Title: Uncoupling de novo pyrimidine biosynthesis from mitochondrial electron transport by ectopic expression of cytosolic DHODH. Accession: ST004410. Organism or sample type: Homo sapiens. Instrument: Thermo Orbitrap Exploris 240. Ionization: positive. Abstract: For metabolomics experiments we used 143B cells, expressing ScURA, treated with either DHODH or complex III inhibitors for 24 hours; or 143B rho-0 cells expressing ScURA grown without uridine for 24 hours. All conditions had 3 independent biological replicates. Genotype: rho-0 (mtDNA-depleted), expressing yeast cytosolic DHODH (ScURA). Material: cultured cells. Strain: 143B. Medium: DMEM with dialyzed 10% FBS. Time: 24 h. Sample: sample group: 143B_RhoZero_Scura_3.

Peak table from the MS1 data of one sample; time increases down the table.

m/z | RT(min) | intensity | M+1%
176.103 | 8.18 | 6.3e5 | -
417.143 | 8.18 | 3.7e5 | -
159.076 | 8.18 | 2.8e5 | -
246.156 | 8.18 | 2.5e5 | -
544.275 | 8.18 | 1.9e5 | -
304.032 | 8.18 | 1.5e5 | -
228.196 | 8.18 | 1.3e5 | -
213.094 | 8.18 | 1.2e5 | -
531.137 | 8.18 | 1.1e5 | -
335.279 | 8.18 | 9.7e4 | -
146.081 | 8.18 | 7.8e4 | -
332.069 | 8.18 | 6.3e4 | -
218.150 | 8.20 | 3.0e5 | -
284.033 | 8.20 | 2.1e5 | -
169.058 | 8.20 | 1.8e5 | -
404.001 | 8.20 | 6.7e4 | -
209.154 | 8.20 | 6.5e4 | -
357.253 | 8.20 | 6.4e4 | -
250.051 | 8.21 | 3.1e5 | -
548.172 | 8.21 | 2.8e5 | 31
348.071 | 8.21 | 2.4e5 | -
375.091 | 8.21 | 1.7e5 | -
192.024 | 8.21 | 1.5e5 | -
198.085 | 8.21 | 1.1e5 | -
445.165 | 8.21 | 8.8e4 | -
241.180 | 8.21 | 7.6e4 | -
546.203 | 8.21 | 6.7e4 | -
330.073 | 8.23 | 1.0e6 | 12
184.069 | 8.23 | 9.5e5 | -
582.211 | 8.23 | 3.2e5 | 20
568.185 | 8.23 | 1.4e5 | -
352.055 | 8.23 | 1.2e5 | -
275.053 | 8.23 | 9.3e4 | -
248.161 | 8.23 | 8.2e4 | -
282.155 | 8.23 | 7.2e4 | -
833.985 | 8.25 | 1.4e5 | -
310.113 | 8.25 | 6.6e4 | -
361.208 | 8.26 | 4.9e5 | -
358.122 | 8.26 | 2.5e5 | -
610.233 | 8.26 | 2.1e5 | 25
576.194 | 8.26 | 1.8e5 | 27
293.084 | 8.26 | 1.5e5 | -
112.087 | 8.26 | 1.0e5 | -
358.165 | 8.26 | 9.1e4 | -
178.123 | 8.26 | 8.7e4 | -
346.047 | 8.26 | 7.3e4 | -
331.202 | 8.26 | 6.4e4 | -
242.158 | 8.26 | 6.3e4 | -
157.989 | 8.26 | 6.1e4 | -
148.097 | 8.28 | 3.4e5 | -
355.012 | 8.28 | 2.2e5 | -
842.120 | 8.28 | 2.1e5 | -
332.186 | 8.28 | 1.3e5 | -
423.183 | 8.28 | 9.3e4 | -
414.165 | 8.28 | 8.7e4 | -
774.630 | 8.28 | 8.6e4 | -
324.046 | 8.28 | 8.1e4 | -
134.081 | 8.28 | 7.5e4 | -
524.069 | 8.28 | 6.9e4 | -
378.069 | 8.29 | 7.3e5 | -
519.179 | 8.29 | 1.9e5 | -
400.051 | 8.29 | 1.8e5 | -
276.167 | 8.29 | 1.8e5 | -
357.009 | 8.29 | 1.3e5 | -
302.064 | 8.29 | 1.2e5 | -
777.418 | 8.29 | 1.1e5 | -
399.159 | 8.29 | 1.0e5 | -
359.007 | 8.29 | 9.1e4 | -
466.244 | 8.29 | 7.3e4 | -
572.065 | 8.29 | 7.2e4 | -
336.140 | 8.31 | 2.9e5 | -
490.177 | 8.31 | 2.0e5 | -
315.080 | 8.31 | 1.6e5 | -
489.115 | 8.31 | 1.0e5 | -
356.087 | 8.31 | 9.5e4 | -
263.087 | 8.31 | 9.2e4 | -
284.053 | 8.31 | 7.7e4 | -
354.123 | 8.31 | 7.1e4 | -
560.079 | 8.31 | 6.9e4 | -
99.786 | 8.31 | 6.7e4 | -
559.101 | 8.31 | 6.5e4 | -
410.981 | 8.31 | 6.1e4 | -
298.097 | 8.32 | 4.7e5 | 12
216.985 | 8.32 | 3.7e5 | -
442.186 | 8.32 | 2.1e5 | -
72.081 | 8.32 | 1.5e5 | -
315.159 | 8.32 | 1.3e5 | -
406.091 | 8.32 | 7.4e4 | -
269.248 | 8.32 | 6.8e4 | -
195.003 | 8.34 | 6.1e5 | -
250.094 | 8.34 | 5.7e5 | 12
366.109 | 8.34 | 3.3e5 | 21
381.080 | 8.34 | 2.3e5 | -
320.079 | 8.34 | 9.7e4 | -
156.981 | 8.34 | 8.8e4 | -
834.448 | 8.34 | 7.3e4 | -
316.285 | 8.34 | 7.1e4 | -
115.964 | 8.34 | 6.6e4 | -
388.999 | 8.35 | 1.7e5 | -
230.991 | 8.35 | 1.3e5 | -
367.017 | 8.35 | 1.3e5 | -
777.572 | 8.35 | 1.1e5 | -
345.035 | 8.35 | 9.9e4 | -
232.987 | 8.35 | 6.9e4 | -
116.034 | 8.35 | 6.1e4 | -
275.135 | 8.37 | 1.6e5 | -
187.001 | 8.37 | 1.0e5 | -
707.222 | 8.37 | 9.5e4 | -
178.009 | 8.37 | 9.0e4 | -
306.059 | 8.37 | 8.5e4 | -
272.980 | 8.37 | 8.1e4 | -
802.085 | 8.37 | 7.6e4 | -
134.045 | 8.38 | 9.6e5 | -
388.182 | 8.38 | 9.2e4 | -
780.103 | 8.38 | 6.2e4 | -
205.082 | 8.40 | 3.6e5 | 11
476.161 | 8.40 | 1.8e5 | -
246.080 | 8.40 | 8.3e4 | -
448.166 | 8.40 | 7.6e4 | -
166.086 | 8.40 | 6.2e4 | -
446.187 | 8.42 | 1.7e5 | -
206.139 | 8.42 | 1.6e5 | -
741.127 | 8.42 | 8.7e4 | -
247.129 | 8.42 | 8.6e4 | -
145.050 | 8.42 | 7.3e4 | -
279.093 | 8.42 | 6.7e4 | -
841.702 | 8.43 | 3.8e5 | -
186.078 | 8.43 | 3.6e5 | -
325.113 | 8.43 | 3.1e5 | 18
777.264 | 8.43 | 2.3e5 | -
162.998 | 8.43 | 1.4e5 | -
777.341 | 8.43 | 1.4e5 | -
325.043 | 8.43 | 1.3e5 | -
791.155 | 8.43 | 1.0e5 | -
343.124 | 8.45 | 5.7e5 | 13
841.869 | 8.45 | 5.1e5 | -
360.150 | 8.45 | 3.9e5 | -
652.053 | 8.45 | 2.9e5 | 24
163.060 | 8.45 | 1.6e5 | -
426.992 | 8.45 | 7.8e4 | -
282.118 | 8.45 | 7.6e4 | -
193.008 | 8.45 | 7.6e4 | -
684.203 | 8.45 | 6.3e4 | -
187.071 | 8.46 | 3.6e5 | -
777.187 | 8.46 | 2.4e5 | -
315.059 | 8.46 | 2.1e5 | -
122.081 | 8.46 | 2.0e5 | -
842.286 | 8.46 | 1.3e5 | -
196.080 | 8.46 | 1.3e5 | -
777.495 | 8.46 | 1.2e5 | -
198.007 | 8.46 | 9.2e4 | -
761.589 | 8.46 | 8.9e4 | -
834.370 | 8.46 | 7.7e4 | -
842.453 | 8.46 | 6.5e4 | -
158.081 | 8.46 | 6.1e4 | -
625.116 | 8.48 | 7.3e5 | 19
67.566 | 8.48 | 3.1e5 | -
212.088 | 8.48 | 2.3e5 | -
776.955 | 8.48 | 2.2e5 | -
212.089 | 8.48 | 2.1e5 | -
800.069 | 8.48 | 1.2e5 | -
313.176 | 8.48 | 9.9e4 | -
395.109 | 8.48 | 8.7e4 | -
841.107 | 8.48 | 8.0e4 | -
340.028 | 8.48 | 7.0e4 | -
314.269 | 8.48 | 6.9e4 | -
646.046 | 8.48 | 6.4e4 | -
307.185 | 8.48 | 6.3e4 | -
822.052 | 8.48 | 6.0e4 | -
204.087 | 8.49 | 1.1e6 | 10
224.165 | 8.49 | 4.7e5 | -
260.053 | 8.49 | 3.3e5 | -
422.036 | 8.49 | 3.1e5 | -
405.010 | 8.49 | 2.7e5 | -
216.014 | 8.49 | 2.1e5 | -
819.125 | 8.49 | 2.0e5 | -
168.066 | 8.49 | 1.3e5 | -
144.066 | 8.49 | 7.5e4 | -
117.066 | 8.49 | 7.2e4 | -
197.129 | 8.49 | 6.7e4 | -
336.181 | 8.49 | 6.0e4 | -
841.618 | 8.51 | 2.1e5 | 145
293.098 | 8.51 | 1.6e5 | -
841.534 | 8.51 | 1.4e5 | -
404.023 | 8.51 | 1.3e5 | -
138.055 | 8.51 | 1.3e5 | -
423.079 | 8.51 | 1.2e5 | -
884.221 | 8.51 | 1.1e5 | -
132.077 | 8.51 | 1.1e5 | -
778.087 | 8.51 | 9.7e4 | -
639.125 | 8.51 | 8.2e4 | -
158.154 | 8.51 | 8.1e4 | -
290.021 | 8.51 | 6.6e4 | -
774.701 | 8.51 | 6.5e4 | -
615.155 | 8.53 | 4.4e5 | 25
214.099 | 8.53 | 2.1e5 | -
777.032 | 8.53 | 2.0e5 | -
777.418 | 8.53 | 1.8e5 | -
423.131 | 8.53 | 1.7e5 | -
639.073 | 8.53 | 1.6e5 | -
